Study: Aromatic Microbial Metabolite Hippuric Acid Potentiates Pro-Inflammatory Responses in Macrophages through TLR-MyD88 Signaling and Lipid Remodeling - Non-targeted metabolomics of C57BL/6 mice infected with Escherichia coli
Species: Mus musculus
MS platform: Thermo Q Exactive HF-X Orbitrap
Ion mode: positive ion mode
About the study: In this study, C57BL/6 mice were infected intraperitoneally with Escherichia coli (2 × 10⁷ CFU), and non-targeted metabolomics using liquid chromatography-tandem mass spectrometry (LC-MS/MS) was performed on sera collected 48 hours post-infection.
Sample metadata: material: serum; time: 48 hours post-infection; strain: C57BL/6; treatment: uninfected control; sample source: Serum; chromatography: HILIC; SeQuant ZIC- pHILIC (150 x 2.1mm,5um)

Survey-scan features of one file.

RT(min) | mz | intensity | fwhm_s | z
11.40 | 681.8172 | 6.6e5 | 19 | -
11.40 | 103.7991 | 3.6e5 | 12 | -
11.40 | 173.1370 | 2.9e5 | 259 | -
11.40 | 726.8331 | 2.8e5 | 49 | -
11.42 | 652.2145 | 6.7e5 | 20 | -
11.42 | 131.1183 | 2.7e5 | 16 | -
11.44 | 88.0760 | 4.6e6 | 24 | -
11.44 | 129.0913 | 2.6e5 | 11 | -
11.46 | 104.1166 | 9.9e5 | 6 | -
11.51 | 59.0607 | 4.9e6 | 17 | -
11.51 | 536.8864 | 3.0e5 | 57 | -
11.51 | 155.0707 | 2.9e5 | 74 | -
11.53 | 265.1123 | 2.2e6 | 20 | 1
11.55 | 194.0851 | 5.6e6 | 6 | -
11.55 | 122.0716 | 7.9e5 | 20 | -
11.55 | 652.2586 | 5.7e5 | 12 | -
11.55 | 132.1023 | 5.1e5 | 35 | -
11.55 | 144.0482 | 4.8e5 | 13 | -
11.55 | 212.1033 | 4.2e5 | 13 | -
11.55 | 714.2352 | 3.8e5 | 7 | -
11.55 | 651.4339 | 3.4e5 | 7 | -
11.57 | 158.9611 | 1.6e6 | 117 | -
11.57 | 625.2485 | 3.8e5 | 9 | -
11.59 | 59.0607 | 5.3e6 | 7 | -
11.61 | 171.1133 | 4.7e6 | 104 | -
11.61 | 186.1606 | 4.1e5 | 89 | -
11.63 | 194.0851 | 5.9e6 | 5 | -
11.70 | 221.1503 | 3.6e5 | 11 | -
11.72 | 114.0917 | 4.9e6 | 39 | -
11.74 | 308.0918 | 6.9e5 | 16 | -
11.74 | 681.9075 | 4.2e5 | 9 | -
11.74 | 652.4335 | 3.2e5 | 9 | -
11.76 | 194.0852 | 5.9e6 | 8 | -
11.76 | 175.1448 | 4.6e6 | 11 | 1
11.76 | 176.9682 | 6.5e5 | 15 | -
11.76 | 309.1663 | 3.0e5 | 17 | -
11.85 | 151.6261 | 4.6e5 | 12 | -
11.87 | 203.1509 | 5.6e6 | 5 | -
11.91 | 147.1133 | 2.7e6 | 12 | 1
11.91 | 652.2584 | 3.3e5 | 6 | -
